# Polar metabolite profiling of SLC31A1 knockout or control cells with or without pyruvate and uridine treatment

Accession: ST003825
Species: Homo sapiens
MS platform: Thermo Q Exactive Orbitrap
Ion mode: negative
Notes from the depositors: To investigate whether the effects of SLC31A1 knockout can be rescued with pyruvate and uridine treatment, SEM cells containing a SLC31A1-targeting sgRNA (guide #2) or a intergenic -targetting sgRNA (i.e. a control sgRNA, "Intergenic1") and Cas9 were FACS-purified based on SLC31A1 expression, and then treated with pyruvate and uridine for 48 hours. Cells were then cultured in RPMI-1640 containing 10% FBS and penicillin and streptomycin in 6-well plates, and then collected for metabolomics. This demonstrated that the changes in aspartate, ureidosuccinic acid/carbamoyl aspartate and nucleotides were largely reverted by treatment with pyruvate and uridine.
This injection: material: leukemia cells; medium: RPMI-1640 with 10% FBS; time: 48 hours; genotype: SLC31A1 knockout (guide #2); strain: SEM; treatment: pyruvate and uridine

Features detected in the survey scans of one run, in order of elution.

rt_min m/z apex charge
6.76 814.922 3.9e5 -
6.76 200.998 2.6e5 -
6.76 316.040 2.0e5 -
6.76 123.994 1.7e5 -
6.76 270.042 1.5e5 -
6.77 394.896 5.3e5 -
6.78 201.026 4.3e5 -
6.78 244.007 1.8e5 -
6.78 568.983 1.2e5 -
6.80 154.985 3.5e5 -
6.83 760.969 3.7e5 -
6.83 216.979 1.6e5 -
6.83 212.002 1.5e5 -
6.83 291.036 1.3e5 -
6.83 322.981 1.1e5 -
6.85 373.078 1.2e5 -
6.85 153.992 5.4e5 -
6.85 813.926 4.2e5 -
6.85 247.063 4.1e5 -
6.85 247.027 3.3e5 -
6.85 141.019 2.9e5 -
6.85 126.905 2.9e5 -
6.85 382.965 2.6e5 -
6.85 123.009 2.3e5 -
6.85 171.988 1.9e5 -
6.85 369.003 1.8e5 -
6.85 146.025 1.8e5 -
6.85 288.975 1.7e5 -
6.85 151.994 1.7e5 -
6.85 153.946 1.6e5 -
6.85 669.049 1.4e5 -
6.85 171.103 1.2e5 -
6.87 588.993 2.9e5 -
6.88 203.037 6.5e5 -
6.88 217.020 4.1e5 -
6.88 234.034 2.3e5 -
6.88 280.104 1.2e5 -
6.88 274.025 1.1e5 -
6.90 319.048 1.0e6 1
6.90 291.053 3.0e5 -
6.90 409.044 2.6e5 -
6.90 318.052 2.3e5 -
6.90 362.042 2.2e5 -
6.90 159.011 2.2e5 -
6.90 217.053 2.0e5 -
6.90 289.037 1.9e5 -
6.90 103.040 1.5e5 -
6.90 361.022 1.4e5 -
6.90 336.065 1.4e5 -
6.90 115.040 1.2e5 -
6.90 393.038 7.5e4 -
6.92 363.038 5.0e5 -
6.92 594.978 4.4e5 1
6.92 335.016 3.6e5 -
6.92 277.009 2.2e5 -
6.92 458.906 1.8e5 -
6.93 289.029 7.8e5 1
6.93 122.025 5.7e5 -
6.93 366.996 3.9e5 -
6.93 275.021 3.6e5 -
6.93 198.015 2.6e5 -
6.93 381.990 2.2e5 -
6.93 315.036 2.1e5 -
6.93 151.026 1.9e5 -
6.93 761.971 1.8e5 -
6.93 133.041 1.4e5 -
6.93 301.056 1.4e5 -
6.93 126.986 1.1e5 -
6.93 246.066 1.1e5 -
6.93 382.982 1.1e5 -
6.93 229.083 1.1e5 -
6.95 555.022 3.3e5 1
6.95 287.041 5.3e5 1
6.95 71.014 4.1e5 -
6.95 116.035 3.4e5 -
6.95 123.056 2.9e5 -
6.95 118.030 2.3e5 -
6.95 161.036 1.8e5 -
6.95 337.041 1.5e5 -
6.98 116.072 1.2e6 -
6.98 152.996 3.8e5 -
6.98 137.105 1.3e5 -
7.00 251.077 1.1e5 -
7.00 333.019 1.4e6 1
7.00 333.047 8.0e5 -
7.00 163.061 5.6e5 -
7.00 355.052 4.2e5 -
7.00 137.036 3.1e5 -
7.00 392.036 3.0e5 -
7.00 377.073 2.5e5 -
7.00 108.004 2.2e5 -
7.00 365.015 2.1e5 -
7.00 203.020 2.0e5 -
7.00 166.015 1.9e5 -
7.00 431.095 1.7e5 -
7.00 439.045 1.4e5 -
7.00 294.994 1.4e5 -
7.00 298.003 1.3e5 -
7.00 315.072 1.2e5 -
7.00 154.981 1.2e5 -
